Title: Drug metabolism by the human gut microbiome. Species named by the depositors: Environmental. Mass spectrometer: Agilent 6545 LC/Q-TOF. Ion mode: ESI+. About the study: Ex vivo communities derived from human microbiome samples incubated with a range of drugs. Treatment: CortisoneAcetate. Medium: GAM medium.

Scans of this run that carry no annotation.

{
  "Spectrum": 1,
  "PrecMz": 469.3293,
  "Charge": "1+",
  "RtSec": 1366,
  "m_z": [105.0714, 107.0863, 109.0596, 111.0783, 111.1184, 119.0816, 123.1126, 131.0494, 133.1026, 135.1136, 149.0225, 150.0259, 151.1062, 163.0406, 173.0560, 181.0614, 183.0770, 187.0475, 195.0386, 219.0806, 223.1350, 249.9368, 296.9434, 334.9200, 378.2186],
  "relInt": [5, 9, 10, 15, 6, 3, 3, 8, 5, 11, 100, 6, 8, 8, 6, 3, 4, 12, 4, 12, 2, 3, 4, 2, 4]
}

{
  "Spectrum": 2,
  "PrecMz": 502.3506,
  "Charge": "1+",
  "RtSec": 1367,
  "m_z": [104.0577, 137.0908, 145.0569, 159.0415, 166.1566, 167.0822, 171.0437, 173.0602, 189.0531, 190.0810, 195.1006, 198.0666, 199.0771, 201.0892, 205.1005, 207.0798, 209.0894, 213.0892, 215.0718, 218.0139, 227.1049, 261.0815, 267.1403, 318.1653, 321.6932, 366.9056, 440.4423, 466.3570],
  "relInt": [28, 18, 8, 52, 7, 26, 53, 18, 100, 12, 7, 14, 28, 15, 10, 17, 15, 8, 9, 17, 29, 13, 5, 10, 6, 12, 9, 9]
}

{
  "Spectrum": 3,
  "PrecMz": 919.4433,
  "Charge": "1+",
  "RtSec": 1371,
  "m_z": [209.1292, 228.1748, 317.8858, 319.0798, 364.1198, 455.0769, 483.1151, 484.1151, 567.1577, 568.6953, 682.2560, 683.3651, 707.4712, 743.3377, 748.3570, 750.3562, 763.8977, 777.3965, 791.3907, 792.4263, 793.4333, 794.4274, 794.4462, 795.4265, 828.4540, 901.5411, 904.4003, 919.4452],
  "relInt": [6, 3, 3, 5, 6, 6, 15, 5, 6, 2, 2, 1, 2, 4, 2, 3, 3, 7, 2, 7, 65, 7, 6, 2, 2, 2, 4, 100]
}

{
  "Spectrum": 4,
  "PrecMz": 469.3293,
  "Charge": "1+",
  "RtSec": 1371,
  "m_z": [105.8574, 109.1032, 111.0816, 111.1146, 125.0929, 133.0249, 149.0223, 159.0418, 173.1076, 194.9997, 207.0932, 207.1283, 228.0709, 311.1067, 311.1378, 409.3076, 467.6891],
  "relInt": [2, 8, 8, 3, 10, 22, 100, 11, 4, 2, 8, 15, 4, 18, 2, 9, 4]
}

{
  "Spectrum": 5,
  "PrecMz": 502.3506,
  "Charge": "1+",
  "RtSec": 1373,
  "m_z": [105.0322, 131.0470, 148.0440, 149.0202, 151.0338, 151.1482, 159.0403, 171.0412, 172.9742, 173.0556, 173.0925, 189.0548, 194.0654, 197.1037, 199.0375, 213.0479, 219.7845, 238.0764, 288.2447, 312.7633, 359.2235, 360.2789, 367.8391, 402.3956, 419.8806, 423.0872, 424.3263, 466.3434],
  "relInt": [15, 100, 67, 46, 3, 20, 23, 52, 7, 20, 30, 53, 51, 3, 16, 6, 8, 47, 3, 3, 23, 10, 15, 2, 6, 4, 7, 8]
}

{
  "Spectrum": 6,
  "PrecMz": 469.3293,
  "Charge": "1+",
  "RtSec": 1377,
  "m_z": [107.0846, 113.0075, 121.0995, 125.0928, 130.0614, 137.0948, 142.8275, 147.1175, 149.0207, 149.1325, 151.1105, 151.1313, 154.1480, 173.0236, 187.0904, 201.0314, 203.9612, 213.1036, 215.0792, 227.0725, 237.0914, 310.1249, 346.0877, 360.3236, 367.1921, 420.3226, 450.1043],
  "relInt": [9, 14, 12, 6, 6, 6, 2, 8, 100, 3, 34, 4, 11, 6, 4, 30, 3, 4, 4, 3, 12, 4, 8, 2, 7, 6, 5]
}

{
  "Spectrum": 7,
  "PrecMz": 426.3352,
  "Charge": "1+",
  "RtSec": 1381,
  "m_z": [128.0675, 130.0630, 158.0593, 159.0666, 232.1136, 282.0684, 340.0598, 379.2631],
  "relInt": [2, 28, 100, 10, 2, 5, 4, 2]
}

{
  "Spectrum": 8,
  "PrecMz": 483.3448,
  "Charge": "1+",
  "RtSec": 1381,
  "m_z": [105.0336, 117.0630, 121.0986, 133.0237, 145.0588, 157.0257, 169.0609, 171.0433, 173.0228, 173.0610, 181.1250, 187.0670, 189.0530, 190.9934, 197.0981, 201.0538, 211.0721, 226.0956, 368.3730, 371.7660, 426.6686],
  "relInt": [13, 3, 5, 4, 12, 3, 5, 2, 12, 11, 8, 11, 14, 2, 8, 100, 4, 11, 3, 2, 4]
}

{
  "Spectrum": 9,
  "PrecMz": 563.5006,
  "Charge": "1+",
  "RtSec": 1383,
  "m_z": [104.9966, 109.9880, 115.0767, 147.1167, 147.1629, 151.1054, 165.1262, 177.0510, 182.1514, 187.0381, 201.0508, 211.1100, 211.2224, 212.0846, 223.0726, 231.2028, 265.1513, 277.1484, 338.1261, 377.3139, 388.7651, 392.8849, 411.2854, 430.2082, 519.0015],
  "relInt": [29, 10, 11, 100, 3, 16, 31, 40, 62, 20, 20, 19, 8, 23, 13, 60, 98, 3, 24, 45, 7, 27, 13, 14, 9]
}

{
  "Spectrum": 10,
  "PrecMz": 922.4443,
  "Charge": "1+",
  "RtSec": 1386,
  "m_z": [156.1805, 244.7284, 292.1908, 327.0742, 390.9838, 472.1033, 476.7150, 486.1110, 519.3617, 539.3995, 563.3560, 568.4465, 578.2339, 583.1799, 610.5383, 621.2935, 639.2054, 683.4372, 753.4152, 778.4076, 792.4360, 793.4459, 794.4334, 796.4171, 796.4456, 808.8550, 912.8229, 922.4419],
  "relInt": [4, 4, 4, 17, 6, 4, 5, 5, 6, 4, 7, 12, 7, 9, 5, 4, 5, 11, 3, 7, 16, 8, 63, 28, 20, 6, 7, 100]
}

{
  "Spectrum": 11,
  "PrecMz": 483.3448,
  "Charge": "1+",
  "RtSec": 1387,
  "m_z": [105.0341, 109.0996, 115.0548, 145.0688, 171.0398, 173.0565, 187.0714, 193.9803, 197.0552, 199.0379, 201.0076, 201.0534, 203.9810, 209.0945, 211.0671, 223.1010, 253.1200, 273.0656, 305.3039, 348.0043],
  "relInt": [16, 27, 7, 3, 11, 8, 3, 2, 3, 9, 10, 100, 2, 12, 8, 10, 5, 4, 4, 3]
}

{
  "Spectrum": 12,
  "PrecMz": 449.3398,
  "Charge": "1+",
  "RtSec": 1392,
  "m_z": [105.0304, 133.0242, 135.0373, 139.0801, 161.0543, 161.0898, 167.0811, 169.8107, 175.0659, 182.0721, 187.0761, 193.0986, 197.0558, 199.0675, 211.1024, 214.1359, 222.1012, 225.0953, 238.0957, 239.1037, 251.1096, 283.9250, 392.9398],
  "relInt": [15, 20, 47, 22, 51, 4, 50, 15, 10, 50, 43, 47, 86, 54, 36, 19, 47, 4, 58, 100, 24, 13, 17]
}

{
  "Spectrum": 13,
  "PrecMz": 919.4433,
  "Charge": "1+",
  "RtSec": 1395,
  "m_z": [178.1141, 192.8536, 332.8128, 413.1433, 417.1698, 428.4494, 469.0874, 470.0920, 471.1938, 482.0937, 483.1178, 555.1384, 597.0731, 598.0885, 638.4395, 652.1290, 653.1367, 680.1495, 756.8162, 769.1022, 791.3897, 792.4035, 793.4333, 794.4416, 794.7220, 794.9655, 795.7700, 919.4402],
  "relInt": [2, 2, 2, 4, 4, 2, 2, 2, 4, 2, 5, 2, 2, 3, 3, 2, 4, 2, 2, 2, 3, 6, 57, 11, 2, 2, 2, 100]
}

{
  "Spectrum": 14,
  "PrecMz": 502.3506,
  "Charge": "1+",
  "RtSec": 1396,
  "m_z": [105.0334, 149.1340, 153.0677, 159.0366, 159.0798, 171.0435, 173.0608, 175.0397, 179.0307, 179.1400, 181.0634, 183.0476, 187.0428, 189.0551, 197.0991, 198.0653, 199.0752, 209.0929, 215.0825, 225.0547, 277.1372, 291.1353, 295.1249, 295.1698, 414.1689, 423.3149, 485.2140, 502.3523],
  "relInt": [22, 12, 17, 30, 17, 16, 28, 45, 29, 27, 12, 13, 25, 100, 7, 22, 29, 21, 18, 25, 22, 48, 8, 16, 6, 8, 22, 19]
}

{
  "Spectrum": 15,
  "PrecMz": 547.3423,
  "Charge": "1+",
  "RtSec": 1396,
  "m_z": [111.0413, 111.1151, 123.1137, 133.0282, 145.0611, 149.1289, 157.0621, 159.0712, 165.0727, 171.0795, 175.0333, 176.1217, 187.0759, 195.0801, 198.0683, 207.0736, 211.1129, 214.7930, 223.1104, 225.0854, 233.0189, 235.1115, 238.0921, 239.0638, 240.0721, 248.0813, 278.0782, 305.1344],
  "relInt": [37, 61, 48, 79, 27, 45, 100, 16, 42, 17, 71, 53, 37, 41, 20, 43, 38, 18, 21, 34, 32, 70, 70, 56, 62, 22, 36, 28]
}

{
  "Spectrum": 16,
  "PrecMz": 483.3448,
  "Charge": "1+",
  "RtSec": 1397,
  "m_z": [110.0735, 120.0793, 145.0630, 157.0654, 159.0417, 171.0390, 173.0582, 183.0771, 197.0603, 201.0534, 203.7774, 208.0819, 211.0681, 213.1138, 215.0634, 222.7631, 224.0794, 239.2923, 240.1084, 248.9039, 250.0964, 353.8499, 441.1892, 471.4433, 477.5034, 481.7118],
  "relInt": [8, 26, 10, 6, 5, 15, 26, 3, 6, 100, 8, 12, 9, 5, 11, 3, 15, 3, 5, 5, 7, 4, 8, 3, 4, 4]
}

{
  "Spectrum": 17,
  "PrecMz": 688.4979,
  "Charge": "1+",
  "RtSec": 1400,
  "m_z": [107.0839, 119.0512, 125.0967, 127.0502, 141.0663, 171.0996, 197.0552, 209.1812, 227.1261, 228.1264, 253.0921, 280.2671, 299.1158, 326.2328, 339.4010, 397.2209, 397.3935, 403.7986, 415.2365, 465.3610, 470.4088, 483.3638, 544.3474, 561.3869, 653.4616, 654.4333, 670.4315, 675.6208],
  "relInt": [38, 5, 22, 13, 7, 100, 8, 6, 70, 18, 5, 12, 14, 7, 4, 52, 6, 5, 14, 10, 4, 37, 6, 7, 5, 11, 5, 4]
}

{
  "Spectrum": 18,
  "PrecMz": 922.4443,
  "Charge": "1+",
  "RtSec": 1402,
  "m_z": [113.1305, 150.9036, 156.9466, 258.9151, 349.1150, 361.1113, 367.2789, 377.9964, 432.0357, 457.0712, 473.0383, 485.1013, 485.1297, 531.8957, 555.1696, 569.1526, 583.1799, 641.7056, 642.1293, 657.1577, 790.0405, 793.4435, 794.4503, 795.4299, 796.4313, 880.1537, 890.1114, 922.4452],
  "relInt": [21, 8, 3, 3, 4, 8, 4, 9, 6, 10, 6, 9, 6, 5, 8, 3, 6, 6, 8, 5, 9, 9, 13, 24, 29, 5, 5, 100]
}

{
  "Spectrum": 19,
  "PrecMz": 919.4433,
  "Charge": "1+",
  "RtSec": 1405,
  "m_z": [162.8544, 187.9669, 277.2073, 284.0305, 384.1319, 451.0330, 461.3087, 469.0977, 470.1763, 473.1140, 483.1106, 486.1340, 510.3056, 567.1716, 582.1802, 598.0679, 610.2099, 777.4037, 792.4286, 793.4349, 793.6608, 794.3378, 794.4411, 795.4266, 851.4100, 919.4447],
  "relInt": [3, 2, 2, 2, 9, 2, 3, 5, 7, 3, 14, 2, 3, 4, 5, 4, 6, 8, 10, 87, 3, 4, 6, 6, 5, 100]
}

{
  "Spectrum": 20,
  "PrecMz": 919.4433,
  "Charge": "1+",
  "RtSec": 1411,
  "m_z": [220.9633, 316.7096, 364.1253, 408.9965, 417.2721, 421.3644, 430.0497, 431.0609, 437.4179, 473.0997, 483.1059, 484.1129, 485.1144, 529.1478, 582.1726, 648.0049, 666.1418, 719.6082, 792.4305, 792.6214, 793.2205, 793.4332, 793.6027, 794.4509, 795.4495, 853.2689, 903.6418, 919.4432],
  "relInt": [4, 2, 5, 2, 3, 2, 6, 4, 2, 3, 8, 7, 2, 5, 4, 4, 5, 2, 19, 2, 3, 75, 3, 4, 3, 3, 5, 100]
}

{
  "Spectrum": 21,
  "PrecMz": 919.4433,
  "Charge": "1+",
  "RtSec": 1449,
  "m_z": [197.1145, 206.1497, 207.1365, 279.8714, 312.3001, 364.1234, 402.8667, 426.3565, 443.0678, 455.0786, 472.0988, 486.1498, 501.5857, 543.3576, 563.3682, 568.1810, 580.1634, 594.1008, 610.2193, 654.1561, 777.3990, 792.4075, 793.2715, 793.4317, 794.4368, 877.3781, 878.3882, 919.4439],
  "relInt": [5, 3, 3, 2, 2, 3, 3, 3, 9, 7, 2, 3, 3, 6, 2, 5, 4, 6, 8, 7, 5, 3, 2, 68, 10, 11, 4, 100]
}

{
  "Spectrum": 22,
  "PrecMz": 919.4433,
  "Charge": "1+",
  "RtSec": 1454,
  "m_z": [226.0672, 277.1023, 300.7743, 308.2775, 312.2864, 409.2463, 433.1115, 447.1114, 467.2280, 483.1090, 484.1370, 487.1343, 495.8620, 528.9323, 529.1489, 540.9935, 544.8751, 651.1341, 658.8351, 716.9705, 729.3852, 778.3983, 792.4059, 793.4319, 794.4321, 794.4948, 916.4555, 919.4374],
  "relInt": [9, 7, 3, 6, 3, 7, 12, 9, 7, 14, 4, 7, 4, 6, 3, 3, 3, 3, 3, 3, 4, 4, 5, 87, 11, 3, 3, 100]
}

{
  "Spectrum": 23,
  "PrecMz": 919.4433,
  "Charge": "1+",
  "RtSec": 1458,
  "m_z": [131.0685, 133.0858, 203.1263, 301.1859, 311.2966, 312.2944, 312.8694, 357.3424, 411.1937, 448.1489, 462.1982, 471.1032, 483.1013, 487.1299, 567.1614, 572.3803, 613.4885, 637.3423, 648.1371, 653.1556, 694.1475, 769.4428, 792.4321, 793.4264, 795.5737, 863.3826, 899.6202, 919.4458],
  "relInt": [6, 17, 2, 2, 22, 12, 3, 3, 4, 7, 5, 7, 3, 9, 6, 3, 3, 5, 2, 4, 3, 6, 10, 42, 2, 3, 2, 100]
}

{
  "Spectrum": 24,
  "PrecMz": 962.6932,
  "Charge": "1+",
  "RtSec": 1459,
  "m_z": [113.0574, 113.1295, 117.0895, 131.0672, 135.0980, 155.1735, 155.2017, 155.8763, 161.1186, 177.1110, 219.1228, 309.2762, 311.2798, 313.2966, 325.9752, 329.3029, 355.3240, 423.7172, 546.6874, 576.7208, 650.9921, 658.5060, 693.8173, 766.6972, 899.0776],
  "relInt": [100, 29, 66, 61, 83, 41, 3, 8, 13, 77, 90, 46, 34, 20, 16, 42, 23, 13, 5, 10, 5, 25, 16, 12, 18]
}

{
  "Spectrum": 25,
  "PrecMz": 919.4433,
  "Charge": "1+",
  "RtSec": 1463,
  "m_z": [135.0975, 219.1209, 293.2153, 298.2456, 311.2917, 312.2934, 317.9479, 429.0545, 458.3099, 469.0775, 483.1125, 484.1195, 528.2947, 578.6099, 582.2058, 625.1147, 762.3716, 792.4173, 793.4266, 794.4553, 796.4374, 798.6243, 876.3788, 919.4408],
  "relInt": [8, 5, 1, 1, 10, 12, 1, 3, 3, 10, 9, 9, 3, 3, 1, 3, 5, 4, 40, 2, 1, 1, 7, 100]
}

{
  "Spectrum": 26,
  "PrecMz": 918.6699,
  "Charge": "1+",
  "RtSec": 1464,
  "m_z": [117.0879, 182.9877, 206.0041, 213.0892, 221.1459, 261.1023, 275.7199, 311.2841, 312.2871, 352.1277, 461.0250, 464.1973, 520.5639, 527.1288, 543.3013, 568.1822, 578.5936, 589.4850, 612.4116, 613.2864, 641.2284, 646.1813, 695.7797, 787.8800, 792.4275, 793.4232, 794.6320, 794.6902],
  "relInt": [10, 29, 35, 100, 22, 26, 15, 14, 35, 16, 18, 13, 24, 25, 18, 27, 9, 14, 14, 13, 13, 24, 30, 11, 87, 85, 12, 13]
}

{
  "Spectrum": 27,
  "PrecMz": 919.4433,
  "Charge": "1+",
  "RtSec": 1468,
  "m_z": [133.0839, 219.1232, 311.2949, 312.2975, 371.2430, 417.7092, 449.1461, 468.1021, 469.0875, 472.1013, 483.1158, 515.2759, 530.1242, 568.1864, 641.1418, 641.1682, 719.2674, 736.3791, 745.5574, 775.4089, 792.4212, 793.2891, 793.4318, 794.4457, 794.6418, 851.1058, 879.5507, 919.4435],
  "relInt": [8, 19, 13, 5, 8, 3, 5, 5, 7, 10, 12, 7, 7, 7, 9, 4, 4, 3, 3, 10, 7, 2, 94, 7, 2, 2, 2, 100]
}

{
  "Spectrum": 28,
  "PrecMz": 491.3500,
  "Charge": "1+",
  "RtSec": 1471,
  "m_z": [105.0673, 141.0649, 181.0640, 181.0941, 193.1001, 195.0797, 209.0914, 211.0772, 216.0857, 221.1001, 224.0810, 225.0859, 229.0810, 229.1010, 233.0932, 234.1003, 235.1091, 236.0787, 237.0883, 238.0910, 239.0685, 247.1127, 249.0894, 249.1238, 261.1268, 263.1017, 267.1006, 275.1022],
  "relInt": [65, 54, 36, 23, 18, 67, 38, 67, 31, 24, 47, 43, 61, 51, 22, 43, 100, 30, 18, 20, 22, 28, 20, 72, 48, 25, 25, 17]
}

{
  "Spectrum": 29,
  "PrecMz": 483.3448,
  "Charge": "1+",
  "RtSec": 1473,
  "m_z": [105.0302, 109.1032, 121.1010, 123.1165, 139.1111, 149.0218, 157.0600, 159.0472, 161.1328, 166.0753, 171.0394, 173.0580, 185.0594, 187.0761, 188.1626, 193.0997, 197.0506, 199.0674, 201.0493, 201.1348, 213.0898, 225.0913, 437.3497],
  "relInt": [11, 9, 7, 4, 10, 100, 8, 8, 15, 2, 8, 11, 3, 4, 2, 8, 8, 2, 33, 6, 13, 18, 3]
}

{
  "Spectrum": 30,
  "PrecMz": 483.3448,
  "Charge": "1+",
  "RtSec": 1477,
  "m_z": [109.0632, 109.0998, 111.0780, 111.1154, 121.0224, 121.0638, 143.0440, 149.0216, 157.0613, 159.0498, 171.0419, 173.0584, 192.9938, 201.0524, 211.0739, 227.1039, 228.0756, 228.1064, 239.1120, 241.0957, 251.1427, 269.1114, 274.1340, 303.7984, 335.3367],
  "relInt": [2, 7, 5, 7, 7, 5, 4, 100, 13, 3, 12, 4, 2, 27, 2, 2, 3, 7, 9, 4, 3, 8, 2, 5, 4]
}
